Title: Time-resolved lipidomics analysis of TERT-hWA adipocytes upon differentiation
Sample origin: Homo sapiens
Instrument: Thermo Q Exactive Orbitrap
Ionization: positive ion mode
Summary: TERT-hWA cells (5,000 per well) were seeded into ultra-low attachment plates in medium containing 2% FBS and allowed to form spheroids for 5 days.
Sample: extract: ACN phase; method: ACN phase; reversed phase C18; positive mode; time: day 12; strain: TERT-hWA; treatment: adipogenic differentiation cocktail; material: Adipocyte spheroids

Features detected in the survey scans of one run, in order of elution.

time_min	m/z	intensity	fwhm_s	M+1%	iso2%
30.89	265.1420	1.0e5	707	-	-
30.89	738.8255	5.9e4	34	-	-
30.89	279.1942	5.1e4	29	-	-
30.89	344.0351	4.9e4	13	-	-
30.93	277.1779	7.2e4	1027	-	-
30.93	455.3139	7.0e4	309	-	-
30.93	468.8727	5.2e4	16	-	-
30.93	604.7905	4.9e4	24	-	-
30.97	290.9525	5.9e4	61	-	-
31.02	267.1580	1.3e5	861	-	-
31.02	302.1965	1.2e5	1184	-	-
31.02	303.9852	7.0e4	346	-	-
31.06	381.1889	9.6e4	805	-	-
31.06	628.1937	6.7e4	122	-	-
31.06	349.2370	6.2e4	109	-	-
31.06	305.1721	5.4e4	114	-	-
31.11	338.2691	1.4e5	434	-	-
31.11	279.1209	7.6e4	799	-	-
31.11	285.2426	7.5e4	503	-	-
31.11	362.2271	6.3e4	85	-	-
31.11	369.2975	5.9e4	29	-	-
31.11	292.1758	5.0e4	37	-	-
31.11	267.2687	4.7e4	16	-	-
31.15	261.1101	1.4e5	1125	-	-
31.15	284.2667	1.3e5	848	-	-
31.15	334.2952	4.8e4	16	-	-
31.19	420.9687	1.1e5	259	-	-
31.19	311.2948	5.6e4	19	-	-
31.24	420.2601	7.4e4	278	-	-
31.24	352.2339	6.3e4	77	-	-
31.24	367.2101	6.2e4	50	-	-
31.24	555.1772	5.6e4	45	-	-
31.28	534.8633	1.5e5	407	-	-
31.28	288.1807	1.2e5	1165	-	-
31.28	307.1519	5.0e4	29	-	-
31.33	330.2640	5.8e4	79	-	-
31.33	416.3742	5.8e4	77	-	-
31.33	319.2846	5.6e4	53	-	-
31.33	524.8347	5.0e4	26	-	-
31.37	325.1627	1.3e5	778	-	-
31.37	369.1889	1.2e5	909	-	-
31.37	367.1731	9.9e4	760	-	-
31.37	339.1783	6.6e4	154	-	-
31.37	524.3959	5.1e4	19	-	-
31.42	297.2052	5.8e4	24	-	-
31.46	750.7944	9.2e4	249	-	-
31.46	316.1754	8.2e4	677	-	-
31.50	343.1732	9.7e4	556	-	-
31.50	357.2038	6.8e4	93	-	-
31.50	410.9402	6.0e4	69	-	-
31.50	306.2425	5.9e4	48	-	-
31.55	309.1677	9.8e4	738	-	-
31.55	777.8128	6.3e4	74	-	-
31.55	560.5216	6.1e4	93	-	-
31.55	322.2956	5.9e4	93	-	-
31.55	272.2587	5.8e4	180	-	-
31.55	585.4770	5.6e4	19	-	-
31.59	281.0999	5.3e4	48	-	-
31.59	305.1720	4.8e4	21	-	-
31.64	308.9405	1.3e5	373	-	-
31.64	269.1749	1.2e5	781	-	-
31.64	702.5370	7.0e4	487	-	-
31.64	332.8971	6.2e4	26	-	-
31.64	272.2224	6.0e4	51	-	-
31.68	480.8413	1.4e5	312	-	-
31.68	478.1788	9.4e4	760	-	-
31.68	670.8381	8.8e4	238	-	-
31.68	468.8155	8.1e4	592	-	-
31.68	462.1471	6.7e4	143	-	-
31.68	493.8946	5.3e4	29	-	-
31.72	335.1748	8.5e4	912	-	-
31.77	317.1361	8.5e4	869	-	-
31.77	588.5532	6.1e4	58	-	-
31.77	832.2423	6.0e4	59	-	-
31.77	659.5140	5.0e4	51	-	-
31.81	284.9935	1.5e5	246	-	-
31.81	341.1945	8.4e4	741	-	-
31.81	304.2124	5.9e4	64	-	-
31.81	341.0940	5.7e4	45	-	-
31.81	427.2461	5.4e4	26	-	-
31.81	257.1748	5.3e4	56	-	-
31.81	372.0662	5.1e4	37	-	-
31.86	260.1860	1.6e5	677	-	-
31.86	293.1730	1.3e5	821	-	-
31.86	399.2498	7.2e4	82	-	-
31.86	441.2105	6.4e4	85	-	-
31.86	477.3330	5.6e4	11	-	-
31.90	684.8041	9.0e4	188	-	-
31.90	286.2016	7.0e4	103	-	-
31.90	448.3507	6.3e4	69	-	-
31.90	886.7683	5.9e4	56	-	-
31.90	468.8730	5.7e4	32	-	-
31.90	391.3111	4.8e4	45	-	-
31.95	251.2006	1.4e5	736	-	-
31.95	306.9435	1.2e5	389	-	-
31.95	283.1155	1.2e5	738	-	-
31.95	399.2002	7.8e4	717	-	-
31.95	305.2454	5.8e4	16	-	-
31.95	439.8722	5.6e4	77	-	-
31.99	297.1313	1.2e5	569	-	-
